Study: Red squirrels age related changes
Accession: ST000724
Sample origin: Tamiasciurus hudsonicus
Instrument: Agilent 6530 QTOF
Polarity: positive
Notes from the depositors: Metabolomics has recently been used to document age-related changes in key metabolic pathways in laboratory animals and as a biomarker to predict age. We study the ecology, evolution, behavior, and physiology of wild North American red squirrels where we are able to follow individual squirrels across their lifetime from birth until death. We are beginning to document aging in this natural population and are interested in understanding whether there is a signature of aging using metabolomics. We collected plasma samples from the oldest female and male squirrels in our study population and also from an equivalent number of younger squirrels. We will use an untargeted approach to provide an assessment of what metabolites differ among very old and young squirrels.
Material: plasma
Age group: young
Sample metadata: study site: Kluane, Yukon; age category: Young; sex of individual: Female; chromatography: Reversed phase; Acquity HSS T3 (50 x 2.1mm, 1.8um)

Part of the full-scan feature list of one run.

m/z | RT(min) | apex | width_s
839.641 | 17.64 | 3.8e3 | 6
327.189 | 17.64 | 3.3e3 | 6
839.839 | 17.66 | 3.9e3 | 6
409.164 | 17.67 | 5.1e3 | 4
334.295 | 17.67 | 5.0e3 | 5
439.212 | 17.67 | 4.8e3 | 4
839.440 | 17.67 | 3.4e3 | 6
399.219 | 17.67 | 4.8e3 | 4
167.013 | 17.68 | 6.2e3 | 29
172.170 | 17.72 | 9.8e3 | 5
606.386 | 17.72 | 5.9e3 | 7
235.169 | 17.72 | 3.2e3 | 6
249.183 | 17.75 | 5.3e3 | 7
461.254 | 17.75 | 4.2e3 | 6
334.149 | 17.76 | 3.6e3 | 5
369.207 | 17.76 | 3.3e3 | 7
329.212 | 17.77 | 3.8e3 | 5
301.285 | 17.78 | 6.3e3 | 5
300.200 | 17.78 | 4.6e3 | 5
126.977 | 17.81 | 9.8e3 | 358
315.199 | 17.81 | 5.0e3 | 5
355.191 | 17.81 | 4.3e3 | 6
225.093 | 17.82 | 4.0e3 | 4
345.204 | 17.82 | 3.2e3 | 4
295.192 | 17.83 | 1.2e4 | 7
279.101 | 17.83 | 8.0e3 | 4
128.988 | 17.83 | 6.7e3 | 389
273.192 | 17.83 | 3.5e3 | 3
423.203 | 17.83 | 3.2e3 | 6
289.142 | 17.84 | 7.1e3 | 4
359.221 | 17.84 | 4.8e3 | 6
375.216 | 17.84 | 3.1e3 | 7
261.147 | 17.85 | 7.8e3 | 5
351.250 | 17.85 | 7.5e3 | 4
289.145 | 17.85 | 6.2e3 | 5
549.269 | 17.85 | 5.1e3 | 5
331.245 | 17.86 | 3.1e3 | 3
353.232 | 17.87 | 1.2e4 | 6
515.299 | 17.87 | 9.7e3 | 5
421.275 | 17.87 | 9.0e3 | 4
